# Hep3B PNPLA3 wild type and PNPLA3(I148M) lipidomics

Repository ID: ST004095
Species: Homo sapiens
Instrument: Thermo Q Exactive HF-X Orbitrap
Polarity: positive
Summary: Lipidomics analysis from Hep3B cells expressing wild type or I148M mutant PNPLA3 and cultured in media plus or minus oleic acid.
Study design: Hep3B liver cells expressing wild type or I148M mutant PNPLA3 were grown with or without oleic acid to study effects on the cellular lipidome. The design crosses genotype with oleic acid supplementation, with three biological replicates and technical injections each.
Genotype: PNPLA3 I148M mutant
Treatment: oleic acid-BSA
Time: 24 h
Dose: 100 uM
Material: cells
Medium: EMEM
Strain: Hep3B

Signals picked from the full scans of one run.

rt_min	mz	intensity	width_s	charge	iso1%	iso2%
6.56	526.4310	2.4e6	301	1	30	7
6.56	614.4834	2.4e6	320	1	37	-
6.56	658.5096	2.0e6	267	-	-	-
6.56	725.6871	1.9e6	36	1	46	11
6.56	739.5732	1.3e6	78	-	-	-
6.56	666.6008	1.2e6	53	-	-	-
6.56	700.6064	9.1e5	76	-	-	-
6.56	743.6403	5.4e5	41	1	41	-
6.59	679.6347	5.2e5	50	-	-	-
6.61	682.6533	5.0e6	75	1	23	4
6.61	725.6073	1.0e6	78	-	-	-
6.61	759.6717	7.2e5	53	1	35	-
6.62	702.5361	1.5e6	309	-	-	-
6.62	438.3786	8.8e5	269	-	-	-
6.62	312.3258	5.0e5	8	-	-	-
6.68	681.8446	5.2e5	9	3	133	-
6.75	494.3601	1.2e6	6	1	27	-
6.84	701.1921	5.3e5	6	3	114	-
6.89	442.3006	1.2e6	37	-	-	-
6.89	464.3733	1.0e6	36	-	-	-
6.90	482.3238	7.9e5	38	1	32	-
6.90	538.4232	5.0e5	14	1	32	-
6.92	463.3530	1.1e6	27	1	32	-
7.03	859.6051	7.0e5	20	-	-	-
7.07	457.2710	1.2e6	34	-	-	-
7.09	441.2972	4.0e6	37	-	-	-
7.10	729.6498	1.3e6	35	1	51	17
7.10	420.3184	1.1e6	32	1	16	-
7.13	718.6456	1.8e6	54	1	48	16
7.14	419.3152	3.9e6	40	-	-	-
7.14	665.5973	2.6e6	54	-	-	-
7.14	683.6079	2.2e6	54	1	49	-
7.14	352.2454	6.4e5	9	1	19	-
7.16	760.6921	7.1e5	52	1	60	-
7.27	338.3414	2.1e6	11	1	22	-
7.27	470.4200	1.2e6	11	1	31	-
7.27	492.4022	1.1e6	11	1	29	9
7.27	360.3232	7.4e5	7	1	19	-
7.40	297.2786	1.3e6	7	1	23	-
7.42	344.2944	2.6e6	7	1	24	-
7.43	776.2316	1.1e6	6	1	67	52
7.47	729.6499	9.9e5	34	1	45	18
7.50	745.6561	6.6e6	27	1	43	-
7.50	385.2733	5.1e6	7	1	27	4
7.50	867.5163	1.7e6	7	1	55	18
7.50	889.4984	1.1e6	6	1	50	18
7.50	747.6762	9.4e5	19	1	26	-
7.54	725.6872	1.2e6	36	1	48	-
7.57	606.4489	9.6e5	11	1	34	9
7.59	564.4019	5.5e5	7	1	42	-
7.60	673.5276	1.6e6	13	1	41	8
7.68	774.5637	9.2e5	15	-	-	-
7.71	810.5269	7.0e5	12	1	48	18
7.76	860.5432	8.5e5	6	1	58	-
7.87	886.5587	5.8e5	7	1	56	19
7.90	337.2734	5.6e5	8	1	24	-
7.91	836.5435	1.4e6	7	1	50	17
8.15	661.5276	1.0e6	12	1	40	10
8.24	882.5696	6.3e5	13	1	44	-
8.29	722.5330	7.4e5	11	1	40	-
8.29	862.5589	5.1e5	7	1	54	20
8.30	886.5589	1.0e6	6	1	61	15
8.30	385.2734	5.8e5	9	-	-	-
8.32	798.5637	8.3e5	20	1	50	-
8.36	824.5795	6.1e5	27	1	52	-
8.38	774.5638	8.8e5	24	1	45	-
8.38	812.5431	6.9e5	7	1	45	16
8.41	776.5784	2.0e6	16	1	47	12
8.41	719.5699	1.5e6	12	1	41	-
8.41	818.5899	7.0e5	23	1	43	-
8.42	748.5467	7.1e5	37	-	-	-
8.50	687.5433	9.1e5	22	1	32	8
8.55	752.5221	2.0e6	14	1	51	-
8.55	850.2508	9.9e5	5	1	81	66
8.55	996.6459	6.7e5	6	1	57	21
8.59	679.5746	1.3e6	25	1	49	14
8.61	429.3725	2.3e6	8	-	-	-
8.61	717.5539	2.0e6	11	1	41	-
8.61	430.3793	1.6e6	8	1	33	6
8.61	469.3651	1.5e6	7	1	42	8
8.61	448.3907	1.0e6	8	1	30	-
8.61	271.1514	8.4e5	169	-	-	-
8.71	828.5526	6.3e5	21	1	48	-
8.73	747.6663	5.0e5	41	-	-	-
8.75	812.5432	1.4e6	6	1	62	-
8.75	313.2734	7.6e5	8	1	20	-
8.75	640.5853	5.8e5	26	-	-	-
8.75	668.4642	5.4e5	7	1	39	-
8.77	566.4540	9.1e5	19	-	-	-
8.77	520.4335	7.6e5	8	1	35	-
8.77	498.4512	6.4e5	9	1	39	-
8.80	1022.6617	1.1e6	8	1	82	22
8.81	639.5820	1.3e6	26	-	-	-
8.81	736.4898	6.0e5	8	1	48	13
8.83	657.5925	5.3e6	25	1	51	13
8.83	674.6193	7.8e5	25	-	-	-
8.83	352.2454	7.1e5	62	-	-	-
8.88	290.2687	6.9e5	138	-	-	-
8.89	638.6274	5.5e5	24	-	-	-
8.92	800.5195	9.6e5	10	1	39	-
8.93	843.5139	6.7e6	7	1	47	18
8.93	883.5328	1.5e6	5	1	45	24
8.93	702.5055	1.4e6	14	1	38	-
8.93	637.6238	1.3e6	23	-	-	-
8.93	859.4818	1.2e6	6	1	53	-
8.93	865.4960	1.1e6	10	1	63	14
8.93	649.5188	6.4e5	7	1	56	-
8.93	860.6090	5.6e5	5	1	34	-
8.95	900.5591	4.2e6	5	1	61	17
8.95	623.5028	3.4e6	5	1	47	11
8.95	803.5208	2.5e6	7	1	33	-
8.95	750.5635	1.4e6	10	1	44	-
8.95	878.5693	1.1e6	9	1	72	22
8.95	712.5264	1.0e6	10	1	37	-
8.95	824.5788	8.4e5	8	1	42	-
8.95	1496.0682	7.1e5	5	1	98	41
8.95	1659.0864	6.8e5	4	1	108	85
8.95	905.5149	6.7e5	5	1	43	-
8.95	713.4990	5.3e5	6	1	44	-
8.95	726.5065	5.3e5	11	1	43	-
8.96	722.5324	5.7e5	13	-	-	-
8.98	675.4888	6.0e5	9	-	-	-
8.98	848.5798	5.3e5	12	1	51	-
9.07	772.5483	7.5e5	14	1	45	-
9.10	674.6197	6.4e5	38	-	-	-
9.12	657.5923	4.2e6	40	1	50	-
9.12	725.6874	7.8e5	47	-	-	-
9.13	639.5822	1.1e6	38	-	-	-
9.13	679.5750	1.1e6	28	1	49	15
9.13	747.6656	5.6e5	47	-	-	-
9.13	739.5706	5.1e5	50	-	-	-
9.18	637.6241	1.0e6	38	-	-	-
9.19	798.5656	1.4e6	12	1	51	-
9.19	700.4880	1.4e6	10	-	-	-
9.19	725.5471	1.2e6	9	-	-	-
9.19	769.4991	6.2e5	7	1	42	-
9.19	640.5849	5.1e5	29	-	-	-
9.21	683.6082	2.5e6	85	1	49	-
9.21	311.2577	1.6e6	15	1	27	-
9.21	748.5485	8.2e5	42	-	-	-
9.21	739.5146	7.2e5	9	1	63	-
9.21	864.5741	7.1e5	7	1	46	-
9.21	707.0232	5.3e5	14	-	-	-
9.22	764.5435	2.4e6	14	1	43	-
9.22	747.5168	1.0e6	12	1	43	-
9.22	659.6002	6.4e5	25	-	-	-
9.22	696.1571	5.5e5	14	-	-	-
9.24	728.5219	3.7e6	47	1	45	-
9.24	814.5585	3.4e6	7	1	42	-
9.24	736.4909	2.0e6	6	1	45	15
9.24	361.2733	1.3e6	7	1	25	-
9.24	785.5118	5.9e5	9	1	40	-
9.24	663.6396	5.9e5	49	-	-	-
9.24	819.5141	5.1e5	8	1	46	-
9.25	797.5318	9.2e5	7	-	-	-
9.30	659.5125	9.4e5	21	1	30	-
9.33	854.5685	4.0e6	13	1	53	20
9.33	766.5373	1.9e6	15	1	56	-
9.34	840.5736	1.9e6	8	1	54	18
9.34	1010.6616	9.6e5	10	1	62	-
9.34	387.2889	9.1e5	9	1	31	-
9.42	762.5061	6.8e6	14	1	48	14
9.42	790.5577	5.5e6	8	1	45	-
9.42	337.2733	2.9e6	8	1	25	-
9.42	773.5314	2.1e6	7	1	43	-
9.42	826.5348	1.8e6	9	1	46	-
9.42	900.5592	1.6e6	6	1	56	-
9.42	623.5025	1.3e6	6	1	45	-
9.42	795.5139	1.0e6	7	1	37	-
9.44	793.5574	1.0e6	16	-	-	-
9.47	874.5566	1.1e6	9	1	50	-
9.47	816.5739	8.2e5	8	1	51	22
9.47	880.5849	7.2e5	12	1	55	20
9.48	727.5742	2.9e6	11	1	45	12
9.50	726.5040	4.1e6	21	1	42	-
9.50	716.5210	1.2e6	36	1	49	-
9.50	725.6067	5.4e5	47	-	-	-
9.53	776.5187	8.0e5	16	1	59	-
9.55	926.5743	5.4e6	5	1	52	16
9.55	649.5183	3.1e6	7	1	52	12
9.55	909.5475	1.5e6	5	1	54	16
9.55	931.5292	8.4e5	7	1	55	-
9.59	750.5065	5.8e5	9	1	57	-
9.61	677.5586	3.6e6	13	1	41	-
9.61	808.5116	3.4e6	8	1	52	16
9.61	566.4180	7.2e5	6	1	26	-
9.62	712.4906	1.5e6	7	1	43	15
9.64	802.5958	6.0e5	20	-	-	-
9.68	830.5687	6.3e6	15	1	57	-
9.70	734.5694	6.5e5	12	-	-	-
9.70	856.5105	6.4e5	8	-	-	-
9.70	924.2690	6.3e5	6	-	-	-
9.71	925.2687	6.3e5	6	1	73	46
9.71	857.5132	6.0e5	8	1	34	-
9.73	736.3432	7.8e5	24	-	-	-
9.76	881.5148	2.2e6	5	1	55	16
9.76	1040.6726	1.8e6	7	1	41	-
9.76	766.5947	7.2e5	17	1	41	-
9.77	802.5348	6.4e6	11	1	50	-
9.77	859.5326	5.4e6	5	1	62	16
